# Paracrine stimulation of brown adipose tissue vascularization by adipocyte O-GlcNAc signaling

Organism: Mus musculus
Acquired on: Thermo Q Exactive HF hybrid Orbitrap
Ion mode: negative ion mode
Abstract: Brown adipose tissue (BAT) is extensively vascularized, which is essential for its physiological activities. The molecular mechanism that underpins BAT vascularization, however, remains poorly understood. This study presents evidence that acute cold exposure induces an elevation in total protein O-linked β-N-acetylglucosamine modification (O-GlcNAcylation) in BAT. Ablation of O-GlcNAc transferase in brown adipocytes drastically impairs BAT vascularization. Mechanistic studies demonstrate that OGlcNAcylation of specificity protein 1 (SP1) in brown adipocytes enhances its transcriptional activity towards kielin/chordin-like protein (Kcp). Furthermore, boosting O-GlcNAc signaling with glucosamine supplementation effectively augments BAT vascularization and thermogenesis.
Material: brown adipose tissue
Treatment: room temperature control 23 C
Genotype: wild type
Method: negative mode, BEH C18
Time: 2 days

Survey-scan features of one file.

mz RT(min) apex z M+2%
299.1207 8.20 1.3e4 - -
307.1526 8.21 2.2e5 1 -
324.1428 8.21 1.7e5 1 -
267.1136 8.21 9.2e4 1 -
285.2068 8.21 8.9e4 1 -
375.1401 8.21 5.0e4 - -
443.1273 8.21 2.3e4 - -
328.2492 8.21 2.3e4 - -
442.2919 8.21 1.4e4 - -
397.1220 8.21 1.3e4 - -
253.1807 8.22 2.6e4 - -
277.1806 8.22 2.5e4 - -
284.1654 8.22 1.7e4 - -
227.1651 8.23 2.3e4 - -
347.1995 8.23 1.6e4 - -
225.1495 8.23 1.3e4 - -
379.2100 8.23 3.6e4 1 -
277.1443 8.23 3.2e4 - -
395.2439 8.23 2.4e4 - -
447.1974 8.23 1.6e4 - -
333.2070 8.25 1.8e5 1 -
401.1943 8.25 1.8e4 - -
307.0775 8.25 1.3e4 - -
517.3164 8.26 6.3e4 1 -
213.1132 8.26 1.7e4 - -
534.3062 8.26 1.6e4 - -
324.2179 8.26 1.4e4 - -
424.2703 8.26 1.4e4 - -
497.1668 8.27 1.7e5 1 8
519.1485 8.27 6.0e4 1 -
291.1599 8.27 4.8e4 1 -
349.2151 8.27 3.5e4 - -
587.1369 8.27 1.9e4 1 -
371.1980 8.27 1.5e4 - -
376.2340 8.27 1.2e4 - -
381.2258 8.28 7.9e4 1 -
308.2230 8.28 5.7e4 1 -
449.2130 8.28 3.5e4 - -
398.2158 8.28 3.1e4 - -
243.1963 8.28 3.0e4 - -
249.0777 8.28 2.4e4 2 -
371.2186 8.28 2.2e4 - -
360.2754 8.28 2.0e4 - -
517.1998 8.28 1.5e4 - -
470.9935 8.28 1.5e4 - -
78.3110 8.28 1.5e4 - -
267.1963 8.29 1.4e5 1 -
433.0847 8.29 3.0e4 1 35
443.1134 8.30 4.1e4 1 -
460.1035 8.30 2.6e4 - -
277.1443 8.31 1.2e5 1 -
362.1220 8.31 1.8e4 - -
442.2922 8.32 1.1e4 - -
359.2227 8.33 2.4e4 - -
335.2227 8.34 1.4e5 1 -
319.1914 8.34 5.9e4 1 -
351.2177 8.34 1.6e4 - -
308.0991 8.34 1.5e4 - -
445.2916 8.34 1.2e4 - -
151.0262 8.34 1.2e4 - -
291.1963 8.35 3.9e4 1 -
309.1529 8.35 3.3e4 - -
448.3065 8.35 1.9e4 - -
385.2053 8.35 1.7e4 - -
274.1843 8.35 1.7e4 - -
355.1948 8.36 1.7e5 1 -
289.0868 8.36 4.9e4 1 -
347.1839 8.36 3.5e4 - -
415.1712 8.36 1.5e4 - -
423.1823 8.36 1.4e4 - -
249.1494 8.37 1.5e5 1 -
338.1584 8.37 8.7e4 1 -
321.1682 8.37 5.5e4 1 -
358.2598 8.37 4.6e4 1 -
375.0210 8.37 2.2e4 - -
499.2839 8.37 1.6e4 - -
389.1556 8.37 1.3e4 - -
334.1270 8.37 1.2e4 - -
381.2257 8.38 3.6e4 - -
208.0979 8.38 3.6e4 - -
349.2151 8.38 1.9e4 - -
449.2130 8.38 1.4e4 - -
356.2442 8.39 5.1e4 - -
459.2022 8.39 4.4e4 1 -
449.1734 8.39 4.3e4 1 27
298.1844 8.40 2.7e4 - -
177.1649 8.40 2.7e4 - -
366.1720 8.40 1.2e4 - -
339.1813 8.41 3.0e4 - -
257.2120 8.41 1.4e4 - -
385.2231 8.41 6.3e4 1 -
431.1840 8.41 2.5e4 - -
308.2229 8.42 7.8e4 1 -
354.2285 8.42 6.6e4 1 -
92.9280 8.42 4.1e4 - -
421.1551 8.42 2.1e4 - -
146.9831 8.42 1.3e4 - -
219.9839 8.43 1.5e5 1 -
344.1997 8.43 1.1e5 1 27
295.1371 8.43 1.0e5 1 -
